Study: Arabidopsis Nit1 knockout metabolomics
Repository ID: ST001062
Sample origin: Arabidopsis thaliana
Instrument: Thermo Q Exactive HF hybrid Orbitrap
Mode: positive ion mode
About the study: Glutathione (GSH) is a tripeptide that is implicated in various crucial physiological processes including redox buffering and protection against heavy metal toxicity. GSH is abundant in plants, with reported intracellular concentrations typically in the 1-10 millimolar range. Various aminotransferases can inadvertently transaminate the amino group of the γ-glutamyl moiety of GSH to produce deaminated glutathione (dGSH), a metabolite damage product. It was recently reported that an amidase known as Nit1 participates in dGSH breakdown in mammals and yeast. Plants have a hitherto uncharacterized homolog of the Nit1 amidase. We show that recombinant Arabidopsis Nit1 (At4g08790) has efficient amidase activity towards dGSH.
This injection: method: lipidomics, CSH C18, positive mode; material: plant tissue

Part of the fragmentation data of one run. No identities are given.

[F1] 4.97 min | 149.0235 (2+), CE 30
-----
* 93.034 -> I=2
* 111.044 -> I=1
* 121.029 -> I=21
* 121.040 -> I=3
* 149.024 -> I=100
* 214.659 -> I=2
-----

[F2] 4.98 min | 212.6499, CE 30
-----
* 70.065 -> I=45
* 80.085 -> I=48
* 114.010 -> I=42
* 141.000 -> I=100
-----

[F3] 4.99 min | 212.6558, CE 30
-----
* 91.885 -> I=69
* 141.001 -> I=100
* 199.057 -> I=68
* 202.760 -> I=69
-----

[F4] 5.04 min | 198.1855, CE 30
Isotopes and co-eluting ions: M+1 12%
-----
* 83.086 -> I=1
* 97.101 -> I=1
* 198.186 -> I=100
-----

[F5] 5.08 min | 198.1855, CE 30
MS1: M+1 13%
-----
* 83.086 -> I=1
* 97.101 -> I=1
* 198.186 -> I=100
-----

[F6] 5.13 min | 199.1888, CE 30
-----
* 74.096 -> I=1
* 100.076 -> I=1
* 199.189 -> I=100
-----

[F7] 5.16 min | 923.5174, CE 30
-----
* 511.159 -> I=5
* 539.194 -> I=9
* 557.204 -> I=6
* 585.199 -> I=100
* 613.193 -> I=9
* 644.212 -> I=18
* 645.220 -> I=23
-----

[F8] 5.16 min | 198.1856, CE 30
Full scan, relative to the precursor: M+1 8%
-----
* 83.086 -> I=1
* 97.101 -> I=1
* 198.186 -> I=100
-----

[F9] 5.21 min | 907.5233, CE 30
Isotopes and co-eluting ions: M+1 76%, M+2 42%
-----
* 495.166 -> I=6
* 496.174 -> I=4
* 541.209 -> I=11
* 569.204 -> I=100
* 597.199 -> I=16
* 628.217 -> I=13
* 629.225 -> I=30
-----

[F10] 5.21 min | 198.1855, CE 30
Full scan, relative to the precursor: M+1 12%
-----
* 83.086 -> I=1
* 198.186 -> I=100
-----

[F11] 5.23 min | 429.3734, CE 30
-----
* 71.086 -> I=7
* 81.070 -> I=4
* 85.101 -> I=6
* 95.086 -> I=5
* 149.096 -> I=9
* 163.112 -> I=22
* 165.091 -> I=100
* 175.112 -> I=6
* 177.091 -> I=11
* 191.107 -> I=12
* 205.123 -> I=13
* 219.138 -> I=9
* 429.373 -> I=77
-----

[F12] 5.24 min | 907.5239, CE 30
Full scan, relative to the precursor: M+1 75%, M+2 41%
-----
* 495.165 -> I=5
* 541.209 -> I=10
* 569.204 -> I=100
* 597.199 -> I=19
* 628.217 -> I=14
* 629.225 -> I=39
-----

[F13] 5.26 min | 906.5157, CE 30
-----
* 481.190 -> I=4
* 495.167 -> I=43
* 569.204 -> I=11
* 596.191 -> I=7
* 628.217 -> I=100
* 906.515 -> I=10
-----

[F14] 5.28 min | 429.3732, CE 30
-----
* 71.086 -> I=9
* 81.070 -> I=4
* 85.101 -> I=5
* 95.086 -> I=4
* 149.097 -> I=9
* 163.112 -> I=19
* 165.091 -> I=100
* 175.112 -> I=6
* 177.091 -> I=10
* 191.107 -> I=10
* 205.123 -> I=12
* 219.138 -> I=8
* 233.154 -> I=4
* 429.373 -> I=72
-----

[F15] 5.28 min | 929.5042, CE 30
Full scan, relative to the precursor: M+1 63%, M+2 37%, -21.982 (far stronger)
-----
* 574.183 -> I=97
* 575.191 -> I=100
* 577.169 -> I=12
* 591.186 -> I=43
* 618.174 -> I=8
* 619.180 -> I=18
* 650.198 -> I=13
* 651.207 -> I=97
* 929.503 -> I=52
-----

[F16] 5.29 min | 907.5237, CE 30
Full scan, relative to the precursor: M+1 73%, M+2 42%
-----
* 495.166 -> I=5
* 496.174 -> I=4
* 541.209 -> I=12
* 569.204 -> I=100
* 597.199 -> I=14
* 628.217 -> I=13
* 629.225 -> I=26
-----

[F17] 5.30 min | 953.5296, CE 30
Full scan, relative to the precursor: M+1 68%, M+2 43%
-----
* 455.172 -> I=9
* 483.164 -> I=10
* 487.200 -> I=4
* 515.194 -> I=6
* 521.310 -> I=5
* 527.154 -> I=15
* 529.209 -> I=5
* 537.178 -> I=7
* 539.193 -> I=28
* 541.171 -> I=4
* 555.190 -> I=6
* 557.204 -> I=20
* 560.228 -> I=7
* 570.175 -> I=5
* 587.213 -> I=9
* 588.222 -> I=60
* 615.209 -> I=48
* 643.204 -> I=100
* 647.235 -> I=6
* 673.377 -> I=10
* 675.231 -> I=33
* 683.362 -> I=13
-----

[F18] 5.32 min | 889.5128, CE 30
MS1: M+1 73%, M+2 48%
-----
* 455.209 -> I=8
* 481.188 -> I=13
* 482.195 -> I=9
* 555.225 -> I=100
* 583.220 -> I=12
* 614.238 -> I=23
* 615.245 -> I=32
-----

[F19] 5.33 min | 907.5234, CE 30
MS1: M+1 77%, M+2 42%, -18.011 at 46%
-----
* 495.166 -> I=6
* 541.209 -> I=10
* 569.204 -> I=100
* 597.199 -> I=16
* 628.217 -> I=14
* 629.225 -> I=31
-----

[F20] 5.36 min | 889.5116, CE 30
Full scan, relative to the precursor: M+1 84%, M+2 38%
-----
* 455.209 -> I=5
* 481.187 -> I=10
* 482.195 -> I=7
* 551.229 -> I=12
* 555.225 -> I=100
* 583.219 -> I=13
* 611.254 -> I=5
* 614.238 -> I=29
* 615.245 -> I=43
-----

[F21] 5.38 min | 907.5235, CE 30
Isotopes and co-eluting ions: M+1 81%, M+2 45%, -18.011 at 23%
-----
* 495.166 -> I=6
* 541.210 -> I=14
* 569.204 -> I=100
* 597.199 -> I=11
* 628.217 -> I=15
* 629.225 -> I=20
-----

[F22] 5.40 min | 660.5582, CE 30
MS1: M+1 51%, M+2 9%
-----
* 70.128 -> I=65
* 136.858 -> I=64
* 219.211 -> I=100
-----

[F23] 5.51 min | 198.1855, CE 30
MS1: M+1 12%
-----
* 83.086 -> I=1
* 97.101 -> I=1
* 198.186 -> I=100
-----

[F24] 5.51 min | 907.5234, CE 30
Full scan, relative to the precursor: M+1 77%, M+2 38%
-----
* 441.192 -> I=4
* 467.171 -> I=4
* 495.166 -> I=15
* 496.174 -> I=5
* 541.209 -> I=27
* 569.204 -> I=100
* 600.222 -> I=5
* 601.230 -> I=6
* 628.217 -> I=33
* 629.225 -> I=43
* 819.507 -> I=6
-----

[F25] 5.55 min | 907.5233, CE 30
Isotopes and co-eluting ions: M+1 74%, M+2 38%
-----
* 441.193 -> I=6
* 467.171 -> I=5
* 468.180 -> I=4
* 469.188 -> I=4
* 495.166 -> I=17
* 496.174 -> I=7
* 541.209 -> I=31
* 569.204 -> I=100
* 600.223 -> I=5
* 601.230 -> I=6
* 628.217 -> I=28
* 629.225 -> I=31
* 819.507 -> I=5
-----

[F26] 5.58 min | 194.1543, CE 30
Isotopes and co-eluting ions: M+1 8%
-----
* 98.060 -> I=2
* 104.071 -> I=2
* 129.073 -> I=1
* 135.044 -> I=3
* 194.154 -> I=100
-----

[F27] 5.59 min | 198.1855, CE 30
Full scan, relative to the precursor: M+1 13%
-----
* 83.086 -> I=1
* 97.101 -> I=1
* 198.186 -> I=100
-----

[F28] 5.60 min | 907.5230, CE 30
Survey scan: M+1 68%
-----
* 495.166 -> I=11
* 536.238 -> I=5
* 541.210 -> I=21
* 569.204 -> I=100
* 597.199 -> I=4
* 600.223 -> I=5
* 601.231 -> I=6
* 610.275 -> I=7
* 611.278 -> I=6
* 628.217 -> I=31
* 629.225 -> I=38
* 819.504 -> I=5
* 889.574 -> I=12
-----

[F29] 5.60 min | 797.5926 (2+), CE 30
-----
* 86.097 -> I=15
* 125.000 -> I=4
* 146.982 -> I=20
* 184.074 -> I=100
* 502.330 -> I=5
* 603.536 -> I=4
* 625.517 -> I=13
* 749.510 -> I=11
* 786.603 -> I=16
* 808.584 -> I=27
* 809.586 -> I=5
-----

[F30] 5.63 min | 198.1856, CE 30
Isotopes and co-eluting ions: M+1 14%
-----
* 83.086 -> I=1
* 97.101 -> I=1
* 198.186 -> I=100
-----
